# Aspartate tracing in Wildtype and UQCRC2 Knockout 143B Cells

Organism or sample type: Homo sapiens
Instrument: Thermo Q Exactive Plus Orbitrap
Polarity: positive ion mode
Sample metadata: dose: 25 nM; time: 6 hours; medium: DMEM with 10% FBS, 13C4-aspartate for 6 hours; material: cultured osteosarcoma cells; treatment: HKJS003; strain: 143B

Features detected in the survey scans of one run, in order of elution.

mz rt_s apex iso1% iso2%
384.149 455 4.4e4 - -
256.175 455 3.8e4 - -
284.961 455 3.3e4 - -
264.195 455 3.2e4 - -
96.064 455 2.7e4 - -
215.158 456 7.0e4 - -
488.176 456 3.4e4 - -
124.052 456 3.1e4 - -
163.112 458 1.7e5 - -
164.067 458 8.9e4 - -
300.165 458 8.4e4 - -
141.983 458 5.8e4 - -
322.106 458 4.3e4 - -
230.106 458 4.0e4 - -
105.954 458 3.6e4 - -
166.097 458 3.6e4 - -
270.242 458 3.4e4 - -
220.925 458 2.6e4 - -
196.073 459 1.2e5 - -
124.041 459 9.2e4 - -
76.076 459 5.2e4 - -
134.117 459 4.1e4 - -
284.134 459 3.7e4 - -
122.071 459 3.6e4 - -
488.394 459 3.5e4 - -
212.111 459 3.3e4 - -
143.045 459 3.3e4 - -
260.171 461 1.3e5 - -
90.055 461 8.1e4 - -
246.082 461 5.6e4 - -
171.157 461 4.8e4 - -
97.040 461 4.8e4 - -
304.175 461 3.4e4 - -
309.094 461 2.9e4 - -
210.112 461 2.7e4 - -
220.133 462 4.8e4 - -
185.128 462 4.2e4 - -
255.231 462 3.8e4 - -
210.196 462 3.8e4 - -
101.071 462 3.4e4 - -
207.138 462 3.2e4 - -
282.118 464 6.3e4 - -
297.116 464 4.2e4 - -
206.139 464 3.9e4 - -
684.201 464 3.6e4 - -
141.102 464 3.5e4 - -
137.025 464 3.3e4 - -
544.456 464 3.1e4 - -
247.140 465 1.7e5 - -
257.124 465 9.5e4 - -
141.051 465 3.6e4 - -
264.107 465 3.3e4 - -
212.062 465 3.2e4 - -
234.108 465 3.1e4 - -
123.117 465 3.1e4 - -
332.185 465 2.7e4 - -
284.196 467 1.1e5 - -
141.006 467 6.7e4 - -
176.092 467 4.9e4 - -
268.138 467 4.0e4 - -
194.102 467 3.2e4 - -
212.086 468 1.6e5 - -
114.055 468 1.4e5 - -
212.109 468 8.2e4 - -
332.146 468 7.6e4 - -
263.073 468 4.6e4 - -
198.149 468 3.8e4 - -
212.084 470 2.1e5 - -
157.097 470 1.4e5 - -
389.345 470 7.0e4 - -
187.108 470 6.8e4 - -
164.128 470 4.9e4 - -
216.158 472 1.8e5 - -
433.087 474 1.3e5 - -
553.168 475 2.4e5 - -
71.072 475 9.6e4 - -
794.294 478 1.7e5 - -
74.097 478 1.6e5 - -
261.604 480 2.7e5 - -
166.062 480 2.6e5 - -
318.077 480 1.5e5 - -
344.072 480 1.3e5 - -
87.092 480 1.1e5 - -
97.146 480 8.3e4 - -
269.595 481 2.6e5 - -
211.962 481 1.5e5 - -
71.073 481 1.2e5 - -
338.083 481 1.2e5 - -
389.179 483 2.5e5 - -
385.153 483 2.4e5 - -
715.062 483 2.4e5 - -
497.059 484 2.3e5 - -
251.016 484 1.9e5 - -
97.076 484 1.6e5 - -
573.158 484 1.5e5 - -
285.046 484 1.4e5 - -
241.179 484 1.3e5 - -
105.104 484 9.4e4 - -
501.053 485 2.6e5 - -
164.029 485 2.0e5 - -
